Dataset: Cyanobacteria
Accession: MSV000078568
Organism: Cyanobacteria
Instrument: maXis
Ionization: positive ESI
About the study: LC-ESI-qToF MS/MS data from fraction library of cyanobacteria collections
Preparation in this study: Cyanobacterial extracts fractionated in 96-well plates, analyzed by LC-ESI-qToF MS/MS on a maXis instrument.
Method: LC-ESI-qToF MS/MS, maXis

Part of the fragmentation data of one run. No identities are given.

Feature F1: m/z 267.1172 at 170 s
267.1202 999
265.1440 129
265.0705 110
157.0995 101
249.1472 99
240.0937 89
198.0409 77
235.1483 71
185.0977 70
149.1335 67
123.0862 64
144.0947 63
199.9179 63
110.0734 62
175.0884 62
186.0656 61
78.0860 60
173.1320 60
191.0711 60
221.0084 59
131.8549 58
135.1224 58

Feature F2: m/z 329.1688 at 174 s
329.1723 999
289.1406 140
271.1691 114
313.1001 104
327.2084 102
235.0631 94
270.9484 91
308.9094 84
169.1224 81
215.1163 79
270.1497 79
295.0795 79
217.1058 78
146.0269 77
149.0923 77
244.0233 77
227.8511 75
267.0530 75
297.1343 74
115.0458 72
121.1093 72
163.1080 72

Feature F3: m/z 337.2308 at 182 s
337.2340 999
335.2223 117
335.1959 27
240.0691 27
335.1429 22
215.0460 21
132.0859 20
258.1754 20
163.1079 20
148.1078 19
307.1975 19
171.0929 18
243.1192 18
323.3455 18
300.7747 17
133.0978 17
268.1740 17
271.1743 17
164.0726 17
257.1180 17
100.0579 16
119.0831 16

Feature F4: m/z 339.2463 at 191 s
339.2500 999
337.2327 185
149.0222 56
263.1218 50
337.1929 43
291.1078 40
137.0657 39
268.1185 36
94.0414 35
259.0971 34
269.1395 33
321.1669 33
227.1094 31
228.1062 31
195.0849 30
147.1109 29
125.0592 28
163.1129 28
261.1643 28
215.1394 27
303.2233 27
335.6641 27

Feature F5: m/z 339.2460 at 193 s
339.2509 999
263.1689 72
337.2286 72
119.0918 63
129.1348 59
296.7192 54
194.9933 52
319.0442 51
125.0214 48
167.0297 47
209.1163 47
109.0714 46
150.1073 45
171.0175 45
234.0998 45
236.1047 45
264.1739 44
148.1242 44
188.1020 44
257.1756 44
305.1257 44
174.1080 43

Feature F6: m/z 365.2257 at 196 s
365.2300 999
363.2504 151
105.0685 86
158.9713 66
217.0736 63
353.6531 57
336.1644 56
188.0202 54
355.6996 54
363.2086 54
245.1283 53
213.1680 51
161.0606 49
236.1324 49
247.0765 49
303.2446 48
349.2059 48
133.1013 46
176.0143 46
301.8772 46
135.0023 45
135.0879 45

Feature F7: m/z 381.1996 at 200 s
381.2049 999
379.2442 225
361.1649 212
137.0588 164
343.1622 130
344.1585 112
311.0476 92
300.0849 86
308.7064 86
295.0657 85
121.0677 80
163.1130 79
215.0841 79
310.2189 79
189.0843 77
207.0951 76
236.1567 76
301.1417 76
321.1235 76
165.0480 74
206.1310 74
211.9462 74

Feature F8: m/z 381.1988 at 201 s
381.2032 999
379.2440 779
275.0779 112
136.0890 98
195.0935 98
319.1225 98
240.1094 96
209.1437 94
327.2116 94
335.1615 94
150.9938 92
277.1522 92
273.0773 89
221.0324 85
227.1073 85
234.1456 82
232.1036 80
202.1049 78
349.2653 78
108.0533 76
258.1405 76
131.0792 75

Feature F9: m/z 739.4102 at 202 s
381.2031 999
382.2071 505
383.2074 139
347.1558 94
195.0434 92
293.2159 86
224.0935 78
235.1272 76
381.2692 76
109.1027 75
343.2289 75
574.1523 75
227.1037 73
377.2143 73
631.9833 73
382.2647 72
657.4256 72
675.5002 72
143.0932 70
213.0517 70
324.2555 70
735.4995 70

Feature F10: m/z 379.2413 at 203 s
379.2456 999
377.2312 82
318.2060 33
146.1063 24
326.3699 23
218.1129 21
272.1817 21
305.0008 21
303.1961 20
369.1799 20
320.1402 19
361.1970 19
308.9935 19
152.9887 18
279.1172 18
320.2471 18
293.2023 18
264.0771 18
360.2143 18
144.0567 17
301.1618 17
344.1404 17

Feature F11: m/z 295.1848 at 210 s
295.1868 999
293.2440 418
160.1334 367
238.1538 180
293.2120 145
266.9857 111
227.1093 85
189.1295 83
101.0037 81
178.0105 79
233.2234 79
279.2231 79
197.0104 77
276.0992 77
236.9855 76
226.1805 72
289.1944 72
259.2060 70
270.1624 70
280.2284 70
281.2488 69
102.9976 67

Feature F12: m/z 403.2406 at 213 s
403.2427 999
401.2370 116
336.2448 111
321.1697 89
368.9621 87
166.0776 86
257.2110 86
205.1210 84
360.2220 84
373.1754 82
365.1924 80
362.9467 79
385.2436 79
401.1946 79
173.0905 77
316.1185 77
379.1622 77
163.1488 75
340.2050 75
176.0223 74
367.2667 72
146.0991 70

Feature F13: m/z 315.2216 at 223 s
239.1627 999
240.1640 122
313.2058 92
235.1362 51
191.1109 49
313.1754 45
236.0067 41
149.1019 40
296.2119 39
160.9899 38
167.0276 38
259.2734 38
245.0750 35
281.2589 33
204.0503 31
313.2583 31
150.9472 31
158.9610 29
196.9602 29
250.1829 29
276.0861 29
306.0266 28

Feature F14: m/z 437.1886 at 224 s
437.1923 999
239.1617 77
382.2838 51
171.0981 45
342.1381 45
401.2617 45
374.2521 44
341.2037 43
212.0708 42
302.1431 42
398.1422 42
294.1603 41
220.9375 36
282.9068 36
434.2271 35
230.1186 34
312.8850 34
435.3135 34
163.0266 33
188.9162 33
201.1072 33
413.2259 33

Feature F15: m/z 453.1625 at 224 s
239.1616 999
453.1692 173
240.1654 131
405.8955 41
235.1087 37
148.9756 32
255.1273 32
437.0239 32
176.8759 32
450.2827 31
239.0649 30
259.1773 30
169.0632 29
299.1581 29
136.9795 28
241.1588 28
375.1535 28
410.2254 28
394.0743 26
426.8571 26
239.7639 25
437.3004 25

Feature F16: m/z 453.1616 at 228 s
453.1671 999
239.1612 674
436.1471 59
261.1873 57
388.2181 56
418.7144 52
136.1239 51
179.9545 51
240.1646 51
235.1366 49
368.2858 48
237.1398 47
374.1988 47
451.2142 47
139.0771 46
238.9822 46
239.0899 46
300.1715 46
320.1866 45
254.0766 44
285.1243 44
451.3229 44

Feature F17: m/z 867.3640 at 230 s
453.1679 999
454.1706 304
455.1679 219
437.1935 154
438.1966 55
452.9010 55
338.9981 49
752.5032 49
456.1730 47
572.7369 46
740.7136 46
364.1798 42
745.2053 41
824.2184 41
586.4061 40
803.9749 40
649.0225 39
507.2119 37
716.3052 37
772.4517 37
454.4186 36
650.0928 36

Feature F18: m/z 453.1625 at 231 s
239.1626 999
453.1675 909
240.1627 103
323.2313 41
177.0931 40
214.9149 37
258.8700 37
340.1239 37
403.9935 36
259.1711 35
107.9664 34
239.1204 33
371.0788 33
415.2068 33
446.0823 33
400.2380 32
271.1155 31
273.0523 30
285.1879 30
191.9538 29
280.1920 29
392.8942 29

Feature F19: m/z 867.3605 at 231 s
453.1675 999
454.1702 349
437.1900 222
438.1920 113
455.1723 113
800.3165 96
217.0500 95
812.7283 78
456.1729 75
137.0984 69
827.6959 69
575.4071 66
323.1633 63
275.1347 62
494.8854 62
375.9213 61
440.2169 59
375.2502 56
220.9140 55
424.2298 55
501.3661 55
217.1204 54

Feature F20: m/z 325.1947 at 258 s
325.1991 999
127.0376 112
285.2791 94
221.1525 52
283.9390 42
285.9446 40
288.6873 38
143.9969 37
206.8718 34
323.2585 34
165.1304 32
174.1419 32
187.1533 32
228.8766 32
200.9183 31
205.9226 31
235.1120 30
117.0913 29
256.0312 29
261.2354 28
283.2620 28
128.0302 27

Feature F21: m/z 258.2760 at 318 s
258.2784 999
214.2263 101
239.1508 83
181.0914 76
199.9975 73
133.0855 71
194.9717 71
211.0873 71
111.0805 68
180.9441 68
256.2643 68
145.0789 67
214.9185 65
183.0706 64
202.8078 62
210.0851 62
240.0700 61
188.9442 59
256.3017 58
187.0613 54
191.0978 54
232.9267 53

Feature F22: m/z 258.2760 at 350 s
258.2791 999
256.3032 119
183.0782 64
256.1586 55
158.9712 53
168.1408 53
215.0755 52
256.2653 51
182.1127 49
240.1588 49
207.1296 47
109.0988 45
107.9665 44
166.1698 44
77.9314 43
255.7351 41
149.0437 40
215.1922 39

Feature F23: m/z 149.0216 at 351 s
135.1030 999
105.0764 292
123.9685 266
105.0540 260
132.0082 260
121.0830 250
133.9621 250
107.0893 239
122.0881 234
133.0645 223
134.0965 223
120.0838 218
124.0154 218
132.0654 197
142.1235 186
146.9790 170

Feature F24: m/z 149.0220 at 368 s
135.1040 999
149.0199 899
134.0947 883
121.0277 751
120.0774 511
80.9179 496
130.9727 449
132.0047 441
132.0811 387
129.9602 380
121.0827 341
98.0019 333
97.0879 318
124.1127 318
123.9686 310
124.9678 294
131.9256 294
128.9435 287
106.0741 279
133.9599 279
136.1112 271

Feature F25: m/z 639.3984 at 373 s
639.4070 999
486.8867 100
363.1024 93
626.1678 78
214.1046 72
619.2546 72
603.1216 66
637.4032 65
597.0421 63
554.2838 61
381.1267 59
417.9203 59
553.2975 59
240.7821 57
365.1488 57
302.1433 55
364.8142 55
361.2287 54
409.2669 52
567.5474 52
363.2399 50

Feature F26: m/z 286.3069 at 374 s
284.3297 999
229.0090 737
143.9491 515
95.0885 446
184.0299 438
248.1693 438
257.1404 415
211.0150 400
211.9984 330
225.1075 330
153.1264 323
284.2766 323
249.1516 315
252.0911 315
284.1611 307
222.9117 300
255.0639 292
151.9368 277

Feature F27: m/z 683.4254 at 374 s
683.4328 999
367.0870 34
405.2184 32
270.9843 31
681.3538 31
403.3136 30
680.4826 30
139.0746 29
262.9622 29
293.1816 27
403.2417 27
538.2131 27
557.9397 27
568.3061 27
301.1389 27
534.2917 26
226.9506 25
605.1955 25
170.0896 24
419.2149 24
662.4426 24
474.8762 24

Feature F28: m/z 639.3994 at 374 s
639.4074 999
301.1391 70
376.1875 49
165.0224 48
390.8926 48
381.1291 47
418.2782 44
214.1103 43
375.1961 43
371.1669 42
299.0928 41
360.3084 41
158.9636 41
262.1979 41
635.4650 41
226.9524 40
263.1236 40
307.0581 40
358.9270 40
283.9590 39
608.8633 39
297.0724 38

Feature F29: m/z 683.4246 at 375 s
683.4319 999
679.4630 33
159.0888 26
243.1249 26
680.3644 25
301.1422 24
616.8635 24
111.0401 21
201.1126 20
645.7093 20
681.4043 20
650.9135 19
407.8741 19
671.4944 19
118.9722 19
218.9213 19
317.0205 19
405.1735 19
414.8897 19
482.8626 19
665.0596 19
600.9960 18

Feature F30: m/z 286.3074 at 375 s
286.3108 999
284.2993 104
239.1691 61
247.1321 61
231.0067 57
247.0946 57
261.0579 52
267.1642 50
233.0682 45

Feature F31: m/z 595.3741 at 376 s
595.3792 999
317.1129 186
466.2925 72
149.0580 70
257.1495 62
227.1241 60
309.2026 59
263.0360 58
318.1341 58
301.1364 56
324.9400 56
184.1105 52
345.2183 52
441.0139 52
510.2857 52
420.2947 51
528.2579 51
509.2649 50
579.3464 50
234.8704 48
482.3205 47

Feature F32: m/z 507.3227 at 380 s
507.3273 999
287.1385 91
107.9706 87
183.1374 74
449.0002 74
464.9666 70
309.8931 69
504.2938 69
272.9439 66
112.0493 65
127.0345 62
505.3446 59
346.8036 56
505.3784 56
188.0666 55
460.2068 53
485.8159 53
114.0362 52
428.9983 52
493.3283 52
234.1182 51
319.1723 51

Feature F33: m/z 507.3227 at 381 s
507.3275 999
421.2152 103
340.9212 62
243.1320 58
478.2961 58
487.2649 51
256.2607 49
169.0842 48
269.1172 48
319.0552 47
393.8735 47
275.8849 46
467.2486 46
199.1649 45
439.1486 45
140.0808 44
465.2846 44
504.0260 44
155.0610 43
443.2416 43
503.2935 43
374.8921 42

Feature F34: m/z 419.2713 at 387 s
293.1335 999
329.1945 832
294.1366 640
175.9772 589
297.2783 589
291.2730 576
375.2192 576
142.0571 551
343.8928 551
398.0233 551
273.9212 538
137.1263 525
199.0916 500
416.2293 500
350.8886 487
388.8492 474
324.8469 448
417.2172 422
155.0669 346

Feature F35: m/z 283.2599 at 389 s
283.2610 999
125.1349 626
248.1535 560
253.0874 494
266.1799 494
185.1655 472
149.0582 461
108.0739 428
240.0722 417
242.1179 417
265.2099 417

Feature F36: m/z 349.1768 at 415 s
309.2036 999
349.1787 161
310.2087 133
284.2173 42
327.2115 39
311.2223 38
129.9832 34
111.1167 33
347.2017 32
306.8315 31
310.6689 23

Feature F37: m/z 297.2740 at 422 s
297.2766 999
232.9227 112
219.8649 98
257.2478 86
295.1750 83
283.1852 78
210.9997 69
257.1499 66
177.1062 64
186.0304 64
97.0979 63
233.1901 63
248.1723 63
258.2425 63
109.1046 61
189.1323 60
237.1117 60
158.9668 57
238.1917 55
258.9242 55
279.2601 55
295.1271 55

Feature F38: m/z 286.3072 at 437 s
286.3104 999
284.3285 128
111.0823 33
284.3000 33
235.2005 32
220.9347 32
90.9731 30
174.1130 29
174.9859 29
253.0749 29
167.0432 28
271.9058 27
221.1152 26
215.0550 26
284.1620 26
111.1158 25
242.1738 24
247.1421 24
251.2419 24
269.2998 24
195.0684 23
268.3013 23

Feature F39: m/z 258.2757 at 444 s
256.2635 999
235.9397 850
107.9727 806
210.1047 806
219.1045 806
237.9832 776
224.1769 656
112.9951 641
256.3056 641
181.1176 597
221.1981 582
214.9733 537

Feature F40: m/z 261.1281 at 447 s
261.1313 999
258.2831 155
211.2084 95
187.1400 84
171.0672 81
259.0786 79
240.2670 74
259.2812 67
251.1792 65
191.0673 62
259.1122 58
259.2019 42

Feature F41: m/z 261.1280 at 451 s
261.1305 999
259.1164 201
259.2805 189
258.2844 114
156.8902 69
211.9956 64
214.0813 63
213.1388 60
243.9766 59
220.9406 56
135.0415 55
243.0945 54
155.0460 51
193.0141 50
237.0261 50
185.1142 46

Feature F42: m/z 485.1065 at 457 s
483.2646 999
482.5330 669
372.8834 421
158.9688 388
177.1198 388
356.8418 388
483.3367 388
467.7952 380
349.3251 363
355.0732 363
372.2419 355
479.1802 355
386.8391 347
268.1974 330
405.7039 330
92.0699 322
367.9117 322
482.3352 322
197.1171 314
215.1340 314
226.9450 306
417.3026 306

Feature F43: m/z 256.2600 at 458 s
256.2637 999
191.0423 41
135.1156 39
160.1251 37
185.1224 36
252.1230 32
116.1071 30
186.9221 28
236.9436 28
111.0802 27
172.1021 26
239.1486 25

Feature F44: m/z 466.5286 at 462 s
463.7766 999
303.0778 738
452.3754 680
177.1592 637
258.1497 623
240.8869 608
417.8262 608
463.2796 594
315.1705 579
286.1328 565
428.1943 565
242.2789 550
366.8771 536
332.8914 521
393.4028 521
463.1782 521
351.0338 507
366.1874 507
464.3140 434
463.3260 420

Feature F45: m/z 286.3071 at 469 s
286.3102 999
284.2921 106
284.3291 59
258.1660 49
268.2881 48
283.1346 47
240.2296 46
147.1159 41
157.0099 40
242.9207 40
244.9786 40
201.8955 38
217.1966 38
102.9432 37
141.8934 35
240.1525 35
258.0924 35
140.1068 35
141.1618 35
146.1134 35
151.0794 34
211.2197 32

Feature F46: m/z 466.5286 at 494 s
466.5329 999
463.2830 131
339.8083 102
463.2172 94
338.0167 90
370.3430 79
379.9722 79
431.2435 77
295.0657 75
193.0749 73
443.7859 73
234.9410 71
329.1729 67
464.2758 67

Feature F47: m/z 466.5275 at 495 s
466.5323 999
463.2730 133
135.1200 93
463.7760 93
422.0146 90
215.0897 85
332.9327 83
431.8426 80
164.1082 78
185.1140 78
384.3293 78
464.2712 78
370.8983 76
420.1850 76
381.6885 75
448.3779 75
184.8866 68
395.2326 68
242.9236 66
266.1018 66
464.7944 66
357.8078 65

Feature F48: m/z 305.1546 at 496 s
305.1560 999
303.1401 104
272.1745 75
149.0218 74
263.1459 74
222.9921 65
193.8580 61
274.1749 61
292.1492 59
299.8846 59
111.1156 56
134.1155 53
285.2748 53
302.1290 52

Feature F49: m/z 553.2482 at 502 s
553.2560 999
551.3554 143
420.1807 61
261.1713 39
533.6848 37
269.2086 37
297.1174 33
524.2738 33
418.8814 31
533.4044 31
445.9987 30
471.3876 30
265.9661 29
157.1024 28
489.3319 27
109.1048 27
111.0446 26
281.9040 26
439.9877 26
536.9542 26
537.4893 26
421.8275 25

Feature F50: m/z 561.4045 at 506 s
561.4115 999
288.9199 226
559.2493 113
259.0203 111
144.0780 107
424.8989 103
420.8340 87
311.0465 83
128.9527 81
309.1855 81
356.9045 81
538.3052 81
331.7413 77
336.9269 77
351.1270 77
255.2545 75
432.3019 75
495.9836 75
504.0340 75
547.3238 75
529.3020 72
515.3391 70

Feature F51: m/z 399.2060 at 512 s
399.2088 999
397.2274 93
313.2832 74
367.1254 73
354.1322 71
239.1389 70
383.3511 67
158.9712 63
233.1205 63
393.2652 63
269.2509 56
125.9981 55
381.2031 55
329.2460 53
289.0729 52
345.3264 52
356.8226 52
127.0301 51
262.0305 51
314.1751 51
166.0878 48
313.9952 48

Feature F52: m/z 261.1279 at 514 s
261.1312 999
259.2824 130
259.0725 126
160.1048 104
229.1656 95
259.1112 85
259.1613 85
187.0525 80
199.1449 74
192.9421 71
258.2797 69
222.1817 67
133.0995 43

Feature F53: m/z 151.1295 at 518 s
135.1039 999
134.0965 374
151.1309 236
136.1057 148
106.0661 138
54.9131 118
104.9540 110
120.0841 106
91.0567 104
119.0788 102
132.0105 80
131.0746 76

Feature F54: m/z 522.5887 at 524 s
522.5950 999
506.5002 96
253.9150 88
250.1394 86
207.1069 84
520.5531 79
519.3732 76
457.0619 70
270.3152 67
519.6544 67
519.5818 65
520.5849 65
185.1497 64
474.2354 64
129.0683 62
447.2565 62
456.9257 62
464.1865 62
455.1237 60
520.3289 48

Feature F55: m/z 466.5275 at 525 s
466.5315 999
210.1134 98
149.0632 85
464.3097 85
377.2076 83
463.7364 78
464.2204 75
328.1160 73
163.0191 69
402.1757 67
212.2421 64
265.9432 64
463.3105 46

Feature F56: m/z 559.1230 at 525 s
559.1307 999
220.9348 148
302.2162 139
556.4791 131
188.1185 110
424.9026 106
551.3969 104
410.2743 100
267.1064 98
515.3257 92
216.9212 90
301.2021 90
158.9662 87
286.3083 85
464.2461 85
550.6447 85
294.9361 79
281.9105 73
355.0692 73
544.2095 73
278.1970 69
391.2629 69

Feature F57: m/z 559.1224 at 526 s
288.9156 999
557.3527 642
373.0945 562
205.1580 500
246.1389 464
305.1682 455
463.8474 455
362.9276 446
415.6736 419
385.2668 410
425.8936 410
286.9620 384
301.2136 384
439.2448 384
495.2621 384
228.7924 374
243.0853 366
462.4382 357
520.3936 357
119.0875 339
281.0991 339
232.1279 321

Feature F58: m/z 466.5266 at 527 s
466.5334 999
463.2870 180
391.3377 135
463.7659 100
464.3099 98
129.9878 96
447.3697 82
133.0806 74
242.2854 72
265.9659 72
158.0216 68

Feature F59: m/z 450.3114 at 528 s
390.2971 999
391.1805 697
427.7959 662
266.2852 558
448.7687 558
226.9452 534
371.1637 534
157.1049 523
447.2943 523
419.2441 500
204.8817 465
379.1197 465
241.1037 442
319.2260 442
351.1390 442
373.8448 430
447.2438 430
368.3094 418
390.3583 418
391.3045 418
431.4219 407
448.2829 395

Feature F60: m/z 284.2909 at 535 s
111.1181 999
146.1065 946
242.1278 928
216.9361 874
220.9025 874
135.1181 839
268.3083 803
144.1500 785
127.0392 767
107.0833 749
214.2156 749
103.0767 732
235.0147 732
129.9834 713
231.9008 713
233.8993 696
186.0987 678
236.9254 678
249.1489 660
139.1100 643
172.1728 643

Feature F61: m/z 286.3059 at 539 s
284.2948 999
284.0031 372
268.3213 308
189.0917 243
244.2303 227
220.9335 221
144.9732 216
284.3230 216
263.0854 211
169.1749 205
268.2953 194

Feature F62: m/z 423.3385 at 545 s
423.3429 999
421.7413 79
268.0537 58
353.2751 55
362.1658 55
403.3862 54
314.8598 52
296.1882 48
388.2374 48
409.2710 48
409.3032 48
421.2410 48
199.1619 47
216.9275 47
363.2916 47
368.9695 46
269.3293 43
288.9283 43
421.2097 41

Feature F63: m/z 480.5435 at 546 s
480.5464 999
478.2836 110
381.3010 77
271.0866 74
345.2383 74
233.1604 73
201.1643 72
151.1458 70
226.9811 69
415.1834 69
325.0486 67
177.1597 66
343.2333 63
344.8649 63
456.4327 60
463.3768 60
267.1589 59
270.1110 59
295.6855 59
415.0293 58
256.3056 56
265.9696 56
